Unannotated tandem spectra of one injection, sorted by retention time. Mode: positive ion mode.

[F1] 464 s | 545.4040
{177.090, 100}|{207.101, 30}|{253.144, 15}|{329.197, 12}|{283.154, 11}|{178.092, 9}|{208.101, 4}|{543.421, 3}|{223.131, 3}|{437.329, 3}

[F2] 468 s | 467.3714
{467.371, 100}|{465.341, 22}|{280.263, 20}|{298.280, 13}|{428.361, 11}|{214.222, 11}|{382.360, 10}|{410.354, 10}|{464.388, 7}|{270.323, 6}|{299.276, 5}|{399.359, 5}|{340.294, 5}|{133.102, 4}|{411.347, 4}|{447.209, 4}|{170.195, 4}|{400.373, 4}|{200.154, 4}|{450.404, 4}|{326.301, 4}|{423.314, 4}

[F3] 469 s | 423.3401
{423.341, 100}|{177.088, 32}|{207.098, 13}|{421.316, 11}|{403.327, 10}|{178.089, 8}|{405.368, 8}|{143.022, 8}|{193.102, 7}|{282.302, 7}|{406.350, 7}|{363.335, 7}|{163.068, 6}|{334.216, 6}|{269.225, 6}|{119.087, 6}|{123.115, 6}|{283.188, 5}|{241.148, 5}|{253.158, 5}|{420.337, 5}

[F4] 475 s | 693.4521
{549.484, 100}|{550.488, 58}|{691.515, 12}|{95.084, 10}|{337.164, 10}|{123.112, 8}|{551.493, 6}|{121.104, 6}|{282.286, 6}|{268.261, 6}|{690.506, 5}|{251.232, 5}|{313.264, 5}|{97.098, 5}|{91.056, 4}|{93.070, 4}|{280.260, 4}|{311.146, 4}|{109.099, 4}|{299.254, 4}|{325.269, 4}|{554.392, 4}

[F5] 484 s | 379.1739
{379.176, 100}|{102.087, 44}|{323.290, 25}|{124.082, 20}|{177.091, 19}|{362.335, 19}|{268.241, 16}|{116.107, 15}|{168.103, 15}|{267.235, 15}|{88.065, 15}|{371.713, 14}|{284.284, 10}|{96.067, 9}|{178.086, 9}|{201.132, 9}

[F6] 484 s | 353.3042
{312.328, 100}|{313.325, 20}|{353.302, 16}|{102.095, 6}|{351.302, 4}|{144.129, 3}

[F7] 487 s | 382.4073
{382.406, 100}|{379.176, 18}|{380.177, 7}|{379.355, 7}|{380.348, 6}|{267.239, 5}|{301.136, 4}|{338.322, 3}

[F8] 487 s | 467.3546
{280.266, 100}|{467.357, 59}|{298.284, 43}|{465.357, 36}|{465.231, 30}|{423.317, 28}|{160.074, 23}|{299.285, 18}|{211.093, 17}|{284.298, 17}|{464.440, 17}|{136.111, 16}|{263.250, 13}|{451.452, 13}|{281.270, 12}|{214.214, 12}|{271.179, 12}

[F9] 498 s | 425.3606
{425.359, 100}|{411.357, 23}|{393.348, 16}|{163.138, 11}|{97.097, 11}|{159.118, 10}|{245.187, 9}|{303.260, 8}|{107.047, 8}|{175.117, 8}|{123.115, 8}|{253.196, 8}|{133.103, 7}|{143.093, 7}|{173.120, 7}|{185.130, 7}|{145.107, 6}|{423.236, 6}|{117.078, 6}|{187.147, 6}|{239.185, 6}|{157.103, 6}

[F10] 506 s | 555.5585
{555.555, 100}|{298.279, 48}|{303.284, 24}|{552.476, 13}|{552.647, 9}|{106.081, 7}|{270.244, 7}|{299.285, 7}|{326.305, 6}|{283.259, 6}|{262.261, 5}|{553.488, 5}|{551.446, 5}|{551.634, 4}|{255.222, 4}

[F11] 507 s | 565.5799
{282.288, 100}|{310.319, 90}|{283.291, 20}|{311.324, 20}|{281.303, 17}|{327.343, 17}|{299.314, 15}|{309.336, 14}|{262.258, 11}|{263.269, 4}|{328.348, 3}

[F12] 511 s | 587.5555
{587.559, 100}|{585.479, 13}|{584.463, 7}|{163.074, 5}|{313.289, 4}|{283.269, 4}|{145.100, 3}|{209.141, 3}|{457.357, 3}|{583.459, 3}|{151.098, 3}|{262.263, 3}|{282.291, 3}|{413.331, 3}|{429.369, 3}|{239.122, 3}|{265.188, 3}|{381.348, 3}|{363.158, 2}

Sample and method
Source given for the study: Actinomyces
MS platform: micrOTOF-Q II
Sample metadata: treatment: co-culture of two strains
Data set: Marine Actinos including LomC and Lym standards
MassIVE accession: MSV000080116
